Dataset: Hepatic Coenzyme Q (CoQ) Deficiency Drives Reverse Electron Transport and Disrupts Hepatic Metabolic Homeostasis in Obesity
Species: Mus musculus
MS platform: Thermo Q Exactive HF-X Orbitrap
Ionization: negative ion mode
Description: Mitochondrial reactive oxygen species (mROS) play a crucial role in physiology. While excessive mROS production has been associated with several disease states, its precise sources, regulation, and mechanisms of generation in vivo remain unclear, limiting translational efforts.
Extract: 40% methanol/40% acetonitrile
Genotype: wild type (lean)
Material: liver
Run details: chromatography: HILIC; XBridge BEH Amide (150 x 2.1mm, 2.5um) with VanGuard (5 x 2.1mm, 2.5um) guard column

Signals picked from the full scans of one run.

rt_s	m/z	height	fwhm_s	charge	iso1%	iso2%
509	510.935	2.5e4	28	-	-	-
509	463.012	2.4e4	31	-	-	-
509	332.982	2.0e4	17	-	-	-
509	398.954	1.7e4	31	-	-	-
509	568.977	1.6e4	28	-	-	-
509	273.038	1.6e4	6	-	-	-
509	163.025	1.5e4	9	-	-	-
509	220.945	1.5e4	34	-	-	-
509	476.854	1.4e4	10	-	-	-
509	410.883	1.4e4	14	-	-	-
509	438.946	1.3e4	31	-	-	-
512	333.059	2.7e4	6	-	-	-
512	218.999	2.3e4	57	-	-	-
512	387.026	1.9e4	31	-	-	-
512	133.043	1.9e4	10	-	-	-
512	202.027	1.5e4	59	-	-	-
512	334.896	1.4e4	30	-	-	-
513	182.044	4.3e4	6	-	-	-
513	351.057	3.5e4	6	-	-	-
513	217.083	3.1e4	6	-	-	-
513	264.047	1.8e4	6	-	-	-
513	355.088	1.7e4	13	-	-	-
513	116.072	1.7e4	17	-	-	-
513	140.956	1.5e4	33	-	-	-
515	88.041	1.4e5	11	-	-	-
515	236.015	7.8e4	11	-	-	-
515	229.998	3.1e4	13	-	-	-
515	312.002	2.1e4	11	-	-	-
515	276.008	1.7e4	13	-	-	-
515	318.018	1.6e4	12	-	-	-
516	154.012	7.2e4	11	-	-	-
516	200.057	4.0e4	5	-	-	-
516	214.034	2.4e4	10	-	-	-
516	248.969	2.2e4	12	-	-	-
517	247.971	1.0e5	12	1	9	42
517	234.762	7.8e4	17	-	-	-
517	157.873	2.7e4	11	-	-	-
517	141.078	1.6e4	81	-	-	-
517	178.986	1.5e4	12	-	-	-
519	232.764	1.2e5	17	-	-	-
519	230.766	8.5e4	17	-	-	-
519	141.109	2.3e4	14	-	-	-
520	158.910	1.2e5	21	-	-	-
520	110.985	7.9e4	7	-	-	-
520	78.959	7.6e4	7	-	-	-
520	140.925	2.8e4	7	-	-	-
520	116.918	2.6e4	24	-	-	-
520	216.924	1.5e4	17	-	-	-
522	192.988	1.4e4	6	-	-	-
523	274.105	3.9e4	6	-	-	-
525	146.966	2.6e4	20	-	-	-
525	159.887	1.6e4	18	-	-	-
526	247.094	1.2e5	6	-	-	-
526	141.048	3.2e4	41	-	-	-
526	140.987	2.2e4	21	-	-	-
526	214.985	1.7e4	60	-	-	-
526	269.076	1.5e4	6	-	-	-
526	182.922	1.3e4	11	-	-	-
527	374.992	3.3e4	45	-	-	-
527	157.873	1.9e4	17	-	-	-
527	217.062	1.5e4	52	-	-	-
527	456.995	1.5e4	35	-	-	-
527	414.985	1.4e4	35	-	-	-
527	140.956	1.4e4	21	-	-	-
529	580.047	9.1e4	5	-	-	-
529	150.980	4.1e4	5	-	-	-
529	211.002	4.0e4	4	-	-	-
529	258.039	3.7e4	5	-	-	-
529	355.089	3.1e4	5	-	-	-
529	203.023	1.9e4	59	-	-	-
529	321.131	1.5e4	8	-	-	-
530	403.556	1.1e5	7	-	-	-
530	404.057	2.5e4	7	-	-	-
531	185.057	1.3e5	7	-	-	-
531	128.035	6.5e4	7	-	-	-
531	134.047	6.4e4	5	-	-	-
531	225.050	6.2e4	5	-	-	-
533	307.115	6.6e4	8	1	13	-
533	357.104	4.1e4	12	-	-	-
533	196.905	1.7e4	20	-	-	-
534	347.053	1.2e5	5	-	-	-
534	693.120	1.2e5	5	-	-	-
534	510.062	1.0e5	7	1	18	-
534	504.045	9.3e4	5	-	-	-
534	715.102	7.7e4	5	-	-	-
534	424.033	6.2e4	4	-	-	-
534	532.044	5.6e4	7	-	-	-
534	450.041	5.6e4	7	-	-	-
534	444.024	5.2e4	5	-	-	-
534	526.027	4.7e4	5	-	-	-
534	608.030	4.3e4	7	-	-	-
534	586.048	3.9e4	5	-	-	-
534	276.875	2.9e4	11	-	-	-
534	614.048	2.4e4	5	-	-	-
534	198.897	2.3e4	9	-	-	-
534	321.088	2.1e4	27	-	-	-
534	690.035	2.0e4	5	-	-	-
534	472.023	1.9e4	5	-	-	-
534	466.006	1.6e4	7	-	-	-
537	154.062	1.4e4	6	-	-	-
539	518.069	3.1e4	6	-	-	-
539	517.056	2.0e4	6	-	-	-
540	248.984	1.6e5	6	-	-	-
540	304.115	1.5e5	6	1	11	-
540	343.020	1.5e5	4	-	-	-
540	192.989	1.3e5	8	-	-	-
540	272.883	1.3e5	20	-	-	-
540	326.961	9.7e4	4	-	-	-
540	274.992	9.0e4	8	-	-	-
540	335.013	8.7e4	8	-	-	-
540	365.002	7.9e4	6	-	-	-
540	268.974	7.8e4	6	-	-	-
540	328.996	7.1e4	6	-	-	-
540	356.995	6.5e4	8	-	-	-
540	212.963	6.3e4	4	-	-	-
540	350.978	6.2e4	8	-	-	-
540	290.956	5.4e4	4	-	-	-
540	98.956	5.4e4	6	-	-	-
540	270.932	4.4e4	4	-	-	-
540	432.981	4.0e4	8	-	-	-
540	187.098	2.2e4	18	-	-	-
540	388.924	2.1e4	4	-	-	-
540	276.931	1.9e4	19	-	-	-
540	254.950	1.9e4	6	-	-	-
540	296.974	1.8e4	9	-	-	-
540	194.928	1.6e4	12	-	-	-
540	219.062	1.4e4	6	-	-	-
541	96.970	1.6e5	8	-	-	-
541	168.991	8.1e4	7	-	-	-
541	112.923	8.1e4	9	-	-	-
541	118.942	6.5e4	17	-	-	-
541	158.911	5.6e4	8	-	-	-
541	343.091	3.0e4	6	-	-	-
541	438.998	2.1e4	6	-	-	-
541	173.082	2.0e4	8	-	-	-
541	159.066	1.9e4	24	-	-	-
541	350.861	1.9e4	20	-	-	-
541	178.963	1.7e4	8	-	-	-
541	157.051	1.7e4	34	-	-	-
541	378.977	1.6e4	6	-	-	-
541	282.948	1.4e4	17	-	-	-
541	116.900	1.4e4	28	-	-	-
543	165.020	1.2e5	7	-	-	-
543	187.061	1.5e4	19	-	-	-
544	315.927	1.5e4	27	-	-	-
546	189.052	1.4e5	5	-	-	-
546	99.972	9.7e4	4	-	-	-
546	145.051	7.7e4	8	-	-	-
546	744.106	6.9e4	7	1	29	-
546	406.934	6.5e4	5	-	-	-
546	684.085	6.2e4	5	-	-	-
546	562.036	4.2e4	5	-	-	-
546	408.930	4.0e4	5	-	-	-
546	724.078	2.8e4	5	-	-	-
546	390.919	2.2e4	5	-	-	-
546	328.957	1.8e4	5	-	-	-
546	173.046	1.5e4	15	-	-	-
547	317.922	1.6e5	7	1	17	45
547	177.949	1.5e5	8	-	-	-
547	99.926	1.4e5	28	-	-	-
547	260.914	1.4e5	5	-	-	-
547	241.907	1.3e5	7	-	-	-
547	296.883	1.2e5	7	-	-	-
547	276.874	1.2e5	5	1	22	18
547	242.904	1.2e5	5	-	-	-
547	235.920	1.1e5	8	-	-	-
547	380.847	1.1e5	5	-	-	-
547	156.997	9.7e4	11	-	-	-
547	301.907	9.1e4	5	-	-	-
547	100.969	8.9e4	10	-	-	-
547	256.922	8.7e4	7	-	-	-
547	78.966	8.2e4	10	-	-	-
547	322.877	7.7e4	5	-	-	-
547	650.038	7.6e4	5	-	-	-
547	300.874	7.5e4	5	-	-	-
547	254.927	7.2e4	5	-	-	-
547	297.937	7.0e4	7	-	-	-
547	262.948	7.0e4	7	-	-	-
547	290.903	6.6e4	7	-	-	-
547	299.912	6.0e4	8	-	-	-
547	182.938	5.9e4	7	-	-	-
547	262.909	5.7e4	5	-	-	-
547	200.893	4.9e4	7	-	-	-
547	292.900	4.7e4	7	-	-	-
547	436.823	4.4e4	5	-	-	-
547	438.818	4.1e4	5	-	-	-
547	161.046	4.0e4	11	-	-	-
547	354.852	4.0e4	8	-	-	-
547	160.934	3.8e4	7	-	-	-
547	284.914	3.7e4	5	-	-	-
547	342.921	3.7e4	5	-	-	-
547	434.827	3.6e4	5	-	-	-
547	202.946	3.5e4	10	-	-	-
547	282.039	3.3e4	5	-	-	-
547	340.925	3.2e4	7	-	-	-
547	400.892	3.1e4	8	-	-	-
547	224.948	3.0e4	7	-	-	-
547	198.897	2.8e4	8	-	-	-
547	261.952	2.7e4	10	-	-	-
547	337.849	2.6e4	7	-	-	-
547	726.026	2.6e4	5	-	-	-
547	297.882	2.6e4	7	-	-	-
547	299.932	2.4e4	7	-	-	-
547	259.918	2.3e4	5	-	-	-
547	402.888	2.2e4	5	-	-	-
547	261.913	1.9e4	5	-	-	-
547	195.914	1.8e4	28	-	-	-
547	300.930	1.7e4	5	-	-	-
547	212.926	1.7e4	8	-	-	-
547	514.800	1.7e4	5	-	-	-
547	359.969	1.7e4	5	-	-	-
547	295.887	1.5e4	8	-	-	-
547	200.950	1.5e4	25	-	-	-
548	312.898	1.3e5	12	1	20	-
548	200.986	1.0e5	10	-	-	-
548	237.871	7.6e4	20	-	-	-
548	294.887	6.9e4	10	-	-	-
548	295.941	6.4e4	7	-	-	-
548	352.856	6.2e4	17	-	-	-
548	200.945	5.6e4	8	-	-	-
548	242.873	5.3e4	20	-	-	-
548	372.864	5.0e4	8	1	35	-
548	258.957	3.1e4	12	-	-	-
548	175.953	3.1e4	24	-	-	-
548	338.930	2.7e4	8	-	-	-
548	142.979	2.6e4	12	-	-	-
548	202.981	2.2e4	5	-	-	-
548	282.954	2.2e4	5	-	-	-
548	336.934	2.0e4	7	-	-	-
548	161.894	1.9e4	34	-	-	-
548	157.943	1.6e4	5	-	-	-
548	432.830	1.4e4	11	-	-	-
548	85.008	1.4e4	11	-	-	-
550	260.089	6.4e4	10	-	-	-
550	311.015	5.2e4	7	-	-	-
550	236.871	4.8e4	20	-	-	-
550	98.956	3.7e4	8	-	-	-
550	159.894	2.8e4	25	-	-	-
551	156.912	1.4e5	11	-	-	-
551	420.996	1.2e5	6	-	-	-
551	147.030	1.0e5	11	-	-	-
551	136.863	6.5e4	31	-	-	-
551	442.978	5.2e4	6	-	-	-
551	211.001	3.8e4	6	-	-	-
551	165.041	3.7e4	24	-	-	-
551	553.047	3.4e4	4	-	-	-
551	481.018	2.7e4	6	-	-	-
551	156.895	2.6e4	36	-	-	-
551	203.056	2.0e4	27	-	-	-
551	160.908	2.0e4	20	-	-	-
551	141.048	1.7e4	7	-	-	-
553	669.046	1.1e5	6	-	-	-
553	366.993	6.7e4	7	-	-	-
553	509.017	5.6e4	6	-	-	-
553	503.000	5.3e4	6	-	-	-
553	448.996	5.3e4	6	-	-	-
553	103.004	4.2e4	16	-	-	-
553	290.100	3.4e4	6	-	-	-
553	524.981	3.0e4	6	-	-	-
553	160.893	2.7e4	36	-	-	-
553	321.130	2.3e4	10	-	-	-
553	530.999	2.1e4	7	-	-	-
553	388.975	1.9e4	6	-	-	-
553	318.848	1.8e4	21	-	-	-
553	288.908	1.5e4	20	-	-	-
553	470.977	1.4e4	7	-	-	-
554	95.980	7.6e4	11	-	-	-
554	324.026	2.3e4	7	-	-	-
554	111.020	1.6e4	20	-	-	-
555	547.121	1.5e5	4	-	-	-
557	117.929	1.4e5	17	-	-	-
557	487.100	1.4e5	4	-	-	-
557	270.943	6.1e4	13	-	-	-
557	188.940	5.2e4	13	-	-	-
557	286.974	4.4e4	11	-	-	-
557	174.962	3.5e4	11	-	-	-
557	310.935	3.0e4	11	-	-	-
557	144.976	2.2e4	13	-	-	-
557	304.918	1.6e4	10	-	-	-
559	369.022	1.3e5	6	-	-	-
559	451.025	3.8e4	6	-	-	-
559	445.008	1.7e4	6	-	-	-
559	204.914	1.4e4	14	-	-	-
560	609.012	7.6e4	4	-	-	-
560	162.960	6.9e4	13	-	-	-
560	292.946	5.3e4	17	-	-	-
560	228.932	4.9e4	11	-	-	-
560	292.892	4.4e4	18	-	-	-
560	208.935	3.9e4	16	-	-	-
560	203.835	3.3e4	25	-	-	-
560	256.961	3.2e4	11	-	-	-
560	630.994	2.8e4	7	-	-	-
560	328.985	2.4e4	11	-	-	-
560	669.033	2.4e4	5	-	-	-
560	111.009	2.3e4	14	-	-	-
560	264.926	2.1e4	13	-	-	-
560	273.038	2.0e4	5	-	-	-
560	257.016	1.6e4	9	-	-	-
560	294.904	1.5e4	16	-	-	-
560	278.001	1.4e4	14	-	-	-
561	232.979	1.5e5	13	-	-	-
561	95.980	1.0e5	29	-	-	-
561	129.019	9.2e4	13	-	-	-
561	166.984	6.7e4	24	-	-	-
561	467.035	6.6e4	5	-	-	-
561	155.947	5.4e4	13	-	-	-
561	233.924	4.8e4	11	-	-	-
561	310.902	3.5e4	17	-	-	-
561	197.994	3.2e4	11	-	-	-
561	221.031	3.0e4	14	-	-	-
561	178.984	2.4e4	14	-	-	-
561	156.945	2.0e4	9	-	-	-
561	370.869	1.9e4	7	-	-	-
561	663.017	1.8e4	5	-	-	-
561	376.907	1.7e4	7	-	-	-
561	250.982	1.6e4	13	-	-	-
563	300.049	5.5e4	10	-	-	-
564	88.988	7.2e4	4	-	-	-
564	154.028	2.5e4	7	-	-	-
564	231.028	1.6e4	14	-	-	-
565	289.068	1.5e5	4	-	-	-
565	85.030	6.0e4	19	-	-	-
565	330.902	4.6e4	6	-	-	-
565	189.041	3.7e4	9	-	-	-
565	122.970	3.5e4	7	-	-	-
565	236.949	2.6e4	29	-	-	-
565	355.088	2.0e4	9	-	-	-
565	209.031	1.9e4	6	-	-	-
565	563.183	1.5e4	8	-	-	-
567	252.924	1.6e5	9	-	-	-
567	176.936	1.3e5	13	-	-	-
567	191.020	1.3e5	9	-	-	-
567	234.914	1.1e5	9	-	-	-
567	274.872	9.3e4	8	-	-	-
567	336.888	7.8e4	11	-	-	-
567	178.885	7.7e4	11	-	-	-
567	254.959	7.2e4	25	-	-	-
567	254.913	6.4e4	7	-	-	-
567	314.906	6.3e4	10	-	-	-
567	312.891	6.2e4	7	-	-	-
567	197.895	5.5e4	8	-	-	-
567	198.918	5.3e4	18	-	-	-
567	260.892	4.7e4	18	-	-	-
567	358.870	2.9e4	10	-	-	-
567	336.879	2.9e4	18	-	-	-
567	342.896	2.6e4	19	-	-	-
567	198.983	2.5e4	18	-	-	-
567	314.897	2.5e4	14	-	-	-
567	434.865	2.4e4	7	-	-	-
567	292.915	2.1e4	15	-	-	-
567	175.947	2.1e4	13	-	-	-
567	478.828	2.0e4	8	-	-	-
567	136.962	1.6e4	27	-	-	-
567	236.903	1.6e4	10	-	-	-
567	396.854	1.6e4	8	-	-	-
567	253.924	1.6e4	8	-	-	-
567	270.932	1.6e4	7	-	-	-
567	198.893	1.4e4	8	-	-	-
567	440.873	1.4e4	18	-	-	-
567	80.963	1.4e4	20	-	-	-
569	298.932	6.9e4	17	-	-	-
569	162.894	4.8e4	34	-	-	-
569	157.014	4.6e4	4	-	-	-
569	194.938	2.9e4	25	-	-	-
569	96.987	2.6e4	12	-	-	-
569	456.846	2.6e4	11	-	-	-
569	171.911	2.4e4	12	-	-	-
569	164.896	1.8e4	38	-	-	-
569	276.895	1.7e4	14	-	-	-
570	320.914	2.3e4	25	-	-	-
570	418.882	1.7e4	25	-	-	-
570	158.893	1.6e4	35	-	-	-
570	220.900	1.5e4	15	-	-	-
571	176.895	6.5e4	7	-	-	-
571	430.834	1.6e4	21	-	-	-
573	194.957	2.8e4	11	-	-	-
573	275.879	2.8e4	18	-	-	-
573	159.894	2.4e4	9	-	-	-
573	357.000	2.3e4	7	-	-	-
573	378.981	2.3e4	9	-	-	-
573	334.126	2.2e4	9	-	-	-
573	197.902	1.9e4	18	-	-	-
573	354.853	1.9e4	19	-	-	-
573	294.831	1.9e4	7	-	-	-
573	96.987	1.8e4	15	-	-	-
574	350.861	1.4e5	22	1	25	72
574	237.953	6.3e4	19	-	-	-
574	239.937	5.9e4	7	-	-	-
574	216.854	4.6e4	11	-	-	-
574	276.874	4.0e4	16	-	-	-
574	420.021	3.6e4	5	-	-	-
574	428.838	2.1e4	22	-	-	-
574	161.994	2.0e4	7	-	-	-
574	332.850	1.9e4	17	-	-	-
574	116.951	1.8e4	21	-	-	-
574	337.000	1.4e4	9	-	-	-
575	134.895	1.1e5	15	-	-	-
575	118.927	1.0e5	11	-	-	-
575	259.971	8.8e4	8	-	-	-
575	237.989	8.3e4	7	-	-	-
